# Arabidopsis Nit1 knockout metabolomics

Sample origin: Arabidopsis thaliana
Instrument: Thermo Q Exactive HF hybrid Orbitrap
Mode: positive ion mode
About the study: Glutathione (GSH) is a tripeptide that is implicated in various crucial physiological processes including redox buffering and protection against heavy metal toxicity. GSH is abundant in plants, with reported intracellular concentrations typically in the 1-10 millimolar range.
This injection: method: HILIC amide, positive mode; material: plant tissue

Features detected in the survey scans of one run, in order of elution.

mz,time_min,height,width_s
437.1496,7.84,1.3e6,3
292.1330,7.86,5.0e6,2
222.1162,7.87,3.9e6,2
169.0974,7.88,4.3e6,7
314.1827,7.88,1.8e6,3
355.1142,7.88,1.1e6,2
129.1024,7.88,9.9e5,9
300.1082,7.88,9.8e5,3
152.0708,7.88,8.0e5,6
377.0961,7.88,6.8e5,2
260.0721,7.88,5.8e5,2
464.2875,7.88,5.0e6,2
116.0708,7.88,2.3e6,5
484.1432,7.88,1.2e6,3
500.1172,7.88,7.9e5,3
138.0551,7.88,7.4e5,3
87.0918,7.88,6.1e5,30
302.1714,7.88,5.7e5,2
292.2024,7.89,1.7e6,6
244.1660,7.89,1.4e6,3
431.1852,7.89,6.0e5,5
220.1182,7.90,1.9e6,2
362.0866,7.90,9.9e5,3
200.1033,7.90,5.7e5,2
204.0870,7.91,1.0e6,3
88.0758,7.91,5.5e6,12
102.1279,7.91,1.0e6,29
248.1132,7.92,4.6e6,2
230.1027,7.92,1.7e6,2
180.0691,7.92,1.1e6,4
217.1549,7.92,6.3e5,3
219.1342,7.92,5.7e5,4
161.0923,7.93,4.6e6,4
234.1088,7.93,1.4e6,2
74.0966,7.94,3.5e6,4
84.0446,7.94,1.3e6,8
132.0768,7.94,1.2e6,1
269.1843,7.95,4.5e6,2
189.1236,7.95,4.2e6,3
136.0928,7.95,2.4e6,2
323.1242,7.95,2.1e6,2
118.0653,7.95,1.8e6,6
227.1141,7.95,8.5e5,2
110.0272,7.95,5.9e5,3
252.1445,7.96,4.5e6,3
258.1453,7.96,9.5e5,3
233.1129,7.96,9.3e5,5
303.1379,7.97,1.0e6,3
144.0657,7.98,1.9e6,3
86.0602,7.98,1.4e6,3
206.0849,7.98,9.0e5,3
332.1457,7.98,4.5e6,2
249.0375,7.98,4.1e6,3
118.0864,7.98,3.6e6,8
648.1425,7.98,3.5e6,4
170.1178,7.98,1.1e6,10
286.1766,7.98,1.0e6,3
235.1114,7.98,9.7e5,4
188.1284,7.98,9.6e5,6
351.1266,7.98,8.0e5,2
245.1135,7.98,7.6e5,3
278.1241,7.98,7.1e5,2
509.2106,7.98,6.6e5,2
365.1826,7.98,6.4e5,2
367.1009,7.98,5.7e5,1
304.1773,7.99,3.5e6,2
265.0679,7.99,1.7e6,3
300.1294,7.99,1.4e6,3
185.1763,7.99,1.2e6,2
158.1654,7.99,8.8e5,2
357.2139,7.99,8.1e5,2
337.1402,7.99,7.7e5,2
74.0966,8.00,2.8e6,1
198.0877,8.00,1.2e6,3
256.0820,8.02,8.0e5,2
88.0759,8.03,5.2e6,2
275.1241,8.03,2.2e6,3
129.1024,8.03,1.6e6,15
510.1946,8.03,6.3e5,2
118.0653,8.04,1.8e6,12
74.0966,8.04,3.1e6,5
374.1662,8.04,1.8e6,3
183.0743,8.04,7.8e5,4
302.1451,8.05,3.5e6,3
265.1221,8.05,2.4e6,3
148.0970,8.05,1.7e6,3
330.1764,8.05,1.7e6,3
266.1602,8.05,1.4e6,5
144.0658,8.05,1.3e6,4
123.0654,8.05,1.0e6,3
285.1184,8.05,1.0e6,3
480.1212,8.05,9.1e5,3
88.0759,8.06,5.3e6,6
205.1186,8.06,1.9e6,3
391.0734,8.06,1.5e6,3
84.0446,8.06,1.3e6,4
429.0293,8.07,5.5e6,3
118.0864,8.07,3.4e6,6
258.1188,8.07,3.0e6,3
223.0816,8.07,1.0e6,3
102.0551,8.07,9.5e5,13
212.0228,8.07,9.2e5,2
436.1313,8.07,6.0e5,3
279.0482,8.07,5.4e6,2
351.1269,8.07,8.0e5,3
192.0692,8.08,5.0e6,3
233.0924,8.08,3.8e6,5
191.1029,8.08,3.8e6,3
146.0812,8.08,2.5e6,3
395.1932,8.08,1.5e6,3
880.2815,8.10,6.0e5,3
429.1333,8.10,7.6e5,3
214.0804,8.10,7.4e5,19
74.0966,8.11,2.7e6,5
134.0974,8.11,1.5e6,3
84.0446,8.11,1.4e6,3
83.0605,8.11,7.3e5,3
879.8807,8.11,6.2e5,3
189.1236,8.12,3.2e6,3
197.0900,8.12,2.4e6,3
404.1769,8.12,1.5e6,3
287.0701,8.12,1.5e6,3
200.1761,8.12,8.2e5,2
112.0871,8.12,7.6e5,4
214.1002,8.12,7.3e5,18
214.1021,8.12,7.2e5,21
185.1763,8.12,6.3e5,2
216.0950,8.12,6.0e5,29
163.1331,8.13,2.4e6,32
217.1187,8.13,1.6e6,3
213.0640,8.13,1.6e6,3
142.0477,8.13,9.5e5,3
330.1399,8.13,9.1e5,3
112.0758,8.13,6.7e5,3
249.0375,8.13,2.7e6,6
84.0446,8.13,2.2e6,2
70.0653,8.13,8.1e5,3
164.0920,8.13,7.2e5,3
248.0323,8.14,1.8e6,3
219.0979,8.14,1.3e6,5
210.0965,8.14,1.2e6,3
162.0950,8.14,9.9e5,2
230.0824,8.14,9.5e5,3
232.0584,8.14,6.9e5,2
187.1080,8.15,1.5e6,3
280.0854,8.15,8.6e5,3
329.1349,8.15,7.9e5,2
177.0872,8.15,7.3e5,3
306.1488,8.15,7.1e5,3
162.0763,8.15,6.7e5,7
246.0564,8.15,6.3e5,3
221.0958,8.16,4.6e6,3
141.0006,8.16,1.9e6,43
77.0390,8.16,6.1e5,22
173.0924,8.16,3.9e6,3
203.1142,8.16,2.6e6,3
232.1199,8.16,1.2e6,50
293.0848,8.16,7.3e5,4
214.0778,8.16,6.9e5,16
158.0272,8.17,5.0e6,28
184.0721,8.18,4.6e6,3
244.0948,8.18,2.0e6,2
233.1133,8.18,1.6e6,5
147.0766,8.19,2.2e6,8
175.1192,8.19,2.1e6,7
286.0926,8.19,2.0e6,6
365.1061,8.19,1.2e6,3
335.0955,8.19,7.7e5,9
351.0695,8.19,6.6e5,4
305.0274,8.19,5.8e5,3
131.1293,8.19,1.9e6,4
165.0872,8.19,7.2e5,4
381.0800,8.19,7.2e5,3
482.2440,8.19,6.7e5,2
193.0822,8.19,5.8e5,7
307.1327,8.20,1.1e6,3
247.1292,8.20,6.5e5,3
74.0966,8.22,3.0e6,4
84.0446,8.22,1.4e6,6
125.0428,8.22,2.4e6,2
161.0923,8.22,1.2e6,3
502.2627,8.22,5.8e5,2
74.0966,8.24,2.9e6,9
64.0190,8.24,2.0e6,3
278.0640,8.24,2.0e6,3
294.0380,8.24,1.4e6,3
518.1192,8.24,1.2e6,4
73.0289,8.25,7.2e5,4
64.0196,8.26,1.8e6,4
118.0653,8.26,1.7e6,5
331.1506,8.26,1.3e6,3
118.0864,8.27,3.2e6,43
388.1356,8.27,2.3e6,2
233.0635,8.27,1.9e6,2
124.0871,8.27,1.5e6,2
125.0711,8.27,6.5e5,9
170.1654,8.28,1.4e6,2
157.0974,8.28,1.3e6,3
115.0868,8.28,1.0e6,3
158.0814,8.28,9.3e5,3
312.1307,8.29,1.1e6,2
251.1064,8.29,4.1e6,3
254.1139,8.29,2.1e6,3
238.0924,8.29,5.7e5,3
176.0920,8.30,7.5e5,3
256.1024,8.30,6.9e5,6
462.1824,8.31,3.2e6,3
69.0337,8.31,2.9e6,2
400.1454,8.31,1.0e6,2
143.0817,8.31,7.9e5,3
204.0870,8.31,7.9e5,3
198.0975,8.32,5.4e6,3
527.1589,8.32,3.8e6,3
259.0816,8.32,3.5e6,3
307.1029,8.32,2.8e6,3
347.0954,8.32,2.6e6,2
522.2034,8.32,2.5e6,2
99.0442,8.32,2.5e6,3
90.0357,8.32,2.4e6,3
300.1293,8.32,1.9e6,2
509.1483,8.32,1.7e6,2
109.0286,8.32,1.7e6,3
84.0445,8.32,1.5e6,2
90.0374,8.32,1.4e6,3
168.0657,8.32,1.3e6,3
363.0691,8.32,1.2e6,2
271.0816,8.32,9.6e5,3
115.0392,8.32,9.6e5,3
263.0879,8.32,8.8e5,3
243.0268,8.32,8.1e5,3
260.0533,8.32,7.7e5,3
277.0921,8.32,6.7e5,3
462.0920,8.32,6.6e5,2
388.1819,8.33,3.5e6,6
175.1192,8.33,3.0e6,7
504.1929,8.33,2.1e6,3
184.0737,8.33,2.1e6,4
234.0975,8.33,1.8e6,2
252.1445,8.33,1.4e6,3
246.1452,8.33,9.6e5,2
543.1333,8.33,9.4e5,3
340.1242,8.33,6.6e5,3
330.1399,8.33,6.6e5,3
432.1715,8.33,6.2e5,3
133.0609,8.33,5.9e5,5
518.1191,8.34,4.0e6,3
144.0658,8.34,2.0e6,3
98.0602,8.34,1.1e6,10
261.1086,8.34,9.9e5,3
148.0794,8.35,2.4e6,3
128.0708,8.35,1.3e6,6
130.0865,8.35,1.2e6,3
84.0809,8.35,7.9e5,2
165.0873,8.35,5.8e5,4
92.0371,8.35,5.8e5,4
195.0689,8.36,1.3e6,2
387.1624,8.36,8.2e5,2
707.2237,8.36,5.8e5,3
379.1040,8.37,2.4e6,2
216.0669,8.37,1.1e6,2
354.0790,8.37,1.1e6,2
395.0781,8.37,8.4e5,2
230.0792,8.37,8.0e5,3
402.1799,8.37,7.9e5,2
232.0407,8.37,7.2e5,3
245.1136,8.37,2.0e6,3
360.1868,8.38,3.6e6,3
315.1290,8.38,2.1e6,3
540.1933,8.38,1.8e6,3
84.0446,8.38,1.7e6,3
117.0548,8.38,1.4e6,3
153.0760,8.39,4.1e6,3
249.1085,8.40,2.0e6,3
118.0653,8.40,1.9e6,23
144.9824,8.40,7.3e5,48
174.0764,8.41,3.1e6,3
74.0966,8.41,2.6e6,4
131.1293,8.41,1.9e6,4
213.0849,8.41,1.0e6,3
173.0924,8.41,7.9e5,4
229.0588,8.41,6.6e5,3
192.0870,8.42,7.0e5,2
187.1080,8.43,2.0e6,3
227.1006,8.43,7.0e5,2
101.0710,8.44,1.3e6,2
72.0809,8.44,1.0e6,42
278.1173,8.44,1.0e6,2
214.1022,8.44,5.9e5,5
180.0691,8.44,4.8e6,2
128.1184,8.44,2.7e6,2
146.1422,8.44,2.0e6,2
104.1071,8.44,1.9e6,2
114.1028,8.44,7.8e5,2
198.1241,8.44,6.5e5,2
148.0738,8.45,3.4e6,1
269.0400,8.45,2.6e6,5
285.0141,8.45,1.4e6,5
135.0811,8.45,9.6e5,1
147.5673,8.45,6.4e5,4
156.1497,8.47,4.1e6,3
131.0473,8.47,1.3e6,5
144.9212,8.47,1.2e6,4
256.9726,8.47,1.2e6,4
147.5693,8.47,1.2e6,4
149.2802,8.47,1.1e6,4
98.9844,8.47,1.1e6,4
259.2568,8.47,1.1e6,3
146.5869,8.47,1.1e6,3
64.7770,8.47,9.5e5,4
64.7780,8.47,6.7e5,4
263.2525,8.47,1.3e6,4
293.1460,8.48,3.3e6,5
102.0551,8.48,3.0e6,5
151.1017,8.48,1.4e6,3
253.1176,8.48,1.4e6,4
129.0660,8.48,1.2e6,5
216.0950,8.48,1.0e6,3
280.0926,8.49,5.6e6,5
171.0766,8.49,3.2e6,5
125.0003,8.49,2.4e6,4
134.0752,8.49,1.1e6,2
526.1432,8.49,9.2e5,4
128.2567,8.49,6.0e5,5
296.0662,8.50,2.6e6,5
316.1872,8.50,2.0e6,2
89.0759,8.50,6.3e5,4
185.0325,8.50,2.3e6,6
92.0370,8.50,6.0e5,3
361.0746,8.51,1.5e6,2
485.1621,8.51,1.4e6,2
356.1192,8.51,1.1e6,2
377.0489,8.51,9.4e5,2
190.1189,8.52,1.1e6,3
337.1108,8.52,6.5e5,4
60.0447,8.53,2.7e6,1
88.0395,8.53,5.0e6,1
278.1173,8.53,4.4e6,3
344.0916,8.53,4.3e6,4
230.1867,8.53,1.5e6,3
279.1193,8.54,2.2e6,4
61.0400,8.54,1.8e6,4
189.0872,8.54,1.3e6,3
207.0978,8.54,1.2e6,5
323.1313,8.54,1.0e6,3
83.0605,8.54,6.0e5,4
215.0180,8.55,4.8e6,4
375.0989,8.55,2.7e6,3
133.0609,8.55,1.1e6,2
130.0594,8.55,7.1e5,8
172.0719,8.55,7.1e5,4
345.1134,8.55,6.2e5,3
77.0389,8.55,5.9e5,3
244.1296,8.56,2.0e6,3
346.1254,8.56,7.8e5,3
221.1136,8.56,6.1e5,2
144.9824,8.56,6.8e5,10
236.0743,8.56,5.8e5,10
214.0777,8.57,7.8e5,6
88.0758,8.59,4.8e6,3
305.1348,8.59,3.9e6,3
309.0587,8.59,2.2e6,2
219.0978,8.59,1.3e6,3
222.0976,8.59,7.9e5,3
309.1161,8.59,7.7e5,3
204.0870,8.59,7.0e5,5
264.1083,8.59,7.9e5,2
150.0762,8.59,7.7e5,4
184.0736,8.60,3.0e6,10
265.1146,8.61,4.1e6,3
134.0580,8.61,2.7e6,4
98.0238,8.61,1.3e6,3
274.1951,8.61,6.2e5,3
366.1092,8.61,5.9e5,7
74.0237,8.62,1.7e6,4
70.0289,8.62,1.2e6,4
475.1777,8.62,6.7e5,3
214.0999,8.62,6.2e5,3
88.0758,8.62,4.7e6,3
365.1059,8.63,3.4e6,6
381.0799,8.63,1.3e6,6
156.0769,8.63,8.1e5,8
255.0590,8.64,8.8e5,3
271.0330,8.64,7.0e5,3
233.1130,8.65,7.1e5,5
177.0249,8.65,6.4e5,6
280.1143,8.65,7.0e5,2
218.1139,8.66,1.7e6,2
85.0285,8.66,1.3e6,2
148.5580,8.66,1.3e6,2
147.5655,8.66,1.3e6,2
361.1834,8.66,8.4e5,4
124.0395,8.67,3.7e6,2
131.0341,8.67,2.1e6,3
133.0685,8.67,2.0e6,3
171.0765,8.67,1.6e6,2
186.0166,8.67,1.1e6,3
153.0919,8.67,7.9e5,2
87.0634,8.67,7.8e5,3
295.1140,8.67,7.2e5,2
260.1973,8.67,7.1e5,2
